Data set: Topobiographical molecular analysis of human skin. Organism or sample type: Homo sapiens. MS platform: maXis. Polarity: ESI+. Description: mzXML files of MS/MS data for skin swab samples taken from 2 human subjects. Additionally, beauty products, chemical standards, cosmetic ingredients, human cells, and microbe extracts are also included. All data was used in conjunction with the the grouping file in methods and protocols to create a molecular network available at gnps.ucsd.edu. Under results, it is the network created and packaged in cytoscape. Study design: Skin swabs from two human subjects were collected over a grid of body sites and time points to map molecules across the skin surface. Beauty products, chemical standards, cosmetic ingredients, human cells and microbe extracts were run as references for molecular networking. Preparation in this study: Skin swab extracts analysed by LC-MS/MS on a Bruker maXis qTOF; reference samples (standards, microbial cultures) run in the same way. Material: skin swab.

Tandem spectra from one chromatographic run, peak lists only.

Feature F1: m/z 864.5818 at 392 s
high, > 40 % at m/z 95.085 175.126 177.109 189.036 195.109 215.149 235.055 237.127 343.084 343.854 365.135 485.173 489.180 575.285 679.416 681.350 741.997 775.450 832.170 847.580 853.967 862.626.

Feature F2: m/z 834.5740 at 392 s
high, > 40 % at m/z 817.586 818.592.
mid, 10–40 % at m/z 117.088 133.088 139.110 149.135 177.113 178.114 213.101 294.180 309.190 315.281 331.042 371.224 397.233 477.818 497.846 559.609 575.347 749.185 819.593 831.560.

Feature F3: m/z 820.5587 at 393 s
high, > 40 % at m/z 133.085 149.067 177.111 199.094 213.222 216.148 239.170 353.210 441.270 487.313 509.406 542.395 803.573 817.587 818.596.
mid, 10–40 % at m/z 114.103 128.147 221.138 233.063 390.090 505.315 804.577.

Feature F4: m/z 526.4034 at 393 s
high, > 40 % at m/z 327.198 509.402.
mid, 10–40 % at m/z 133.084 177.109 183.205 199.119 221.135 315.288 436.773 507.384 508.390 510.406 511.412 524.411.
low, ≤ 10 % at m/z 107.071 184.207 232.131 271.260 360.319 397.246 401.163 494.303.

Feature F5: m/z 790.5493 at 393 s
high, > 40 % at m/z 773.559 774.556.
mid, 10–40 % at m/z 113.133 117.086 133.082 177.112 183.207 205.143 218.081 221.132 257.865 315.289 337.106 441.274 461.280 465.357 505.308 508.379 629.434 775.564 779.086 788.546.

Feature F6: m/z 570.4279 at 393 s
high, > 40 % at m/z 553.429.
mid, 10–40 % at m/z 133.085 177.110 189.042 221.139 265.157 315.291 371.228 554.429 560.349.
low, ≤ 10 % at m/z 207.050 233.066 266.170 331.214 337.106 372.232 401.254 481.292 481.803 509.424 548.490 551.409.

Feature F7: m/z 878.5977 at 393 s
high, > 40 % at m/z 119.159 133.087 160.115 201.162 221.141 255.162 265.154 266.165 283.081 366.151 437.245 440.957 670.295 721.913 733.147 767.267 784.479 805.528 844.720 861.614 862.612 876.571.

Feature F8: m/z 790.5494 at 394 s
high, > 40 % at m/z 773.562 774.559.
mid, 10–40 % at m/z 111.114 117.093 133.089 161.090 177.108 183.214 187.108 221.133 222.141 223.154 265.163 272.265 310.198 315.279 337.102 338.110 485.296 623.805 775.570 776.560.

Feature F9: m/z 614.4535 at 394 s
high, > 40 % at m/z 597.457.
mid, 10–40 % at m/z 117.087 133.084 177.108 221.135 233.068 265.166 337.100 415.255 524.827 598.459 599.451 612.466.
low, ≤ 10 % at m/z 223.144 315.287 328.173 331.212 347.706 353.215 357.231 595.424 612.367.

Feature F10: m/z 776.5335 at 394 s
high, > 40 % at m/z 271.260 309.187 759.544 760.551 773.559 774.561.
mid, 10–40 % at m/z 127.145 133.089 175.097 177.111 221.134 221.163 267.178 278.109 282.125 325.104 486.295 488.890 573.344 602.923 644.270 761.563.

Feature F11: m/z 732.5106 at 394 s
high, > 40 % at m/z 133.082 177.112 257.245 265.159 309.186 715.517 716.517 729.533.
mid, 10–40 % at m/z 213.220 221.138 231.149 267.179 315.286 359.316 365.123 399.257 529.313 547.325 548.317 717.530 729.400 730.538.

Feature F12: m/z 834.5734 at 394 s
high, > 40 % at m/z 353.215 365.132 751.519 817.586.
mid, 10–40 % at m/z 131.067 187.073 221.139 233.072 235.147 265.151 266.158 309.183 359.942 371.036 397.244 405.259 407.218 477.231 479.806 525.027 734.326 782.364.
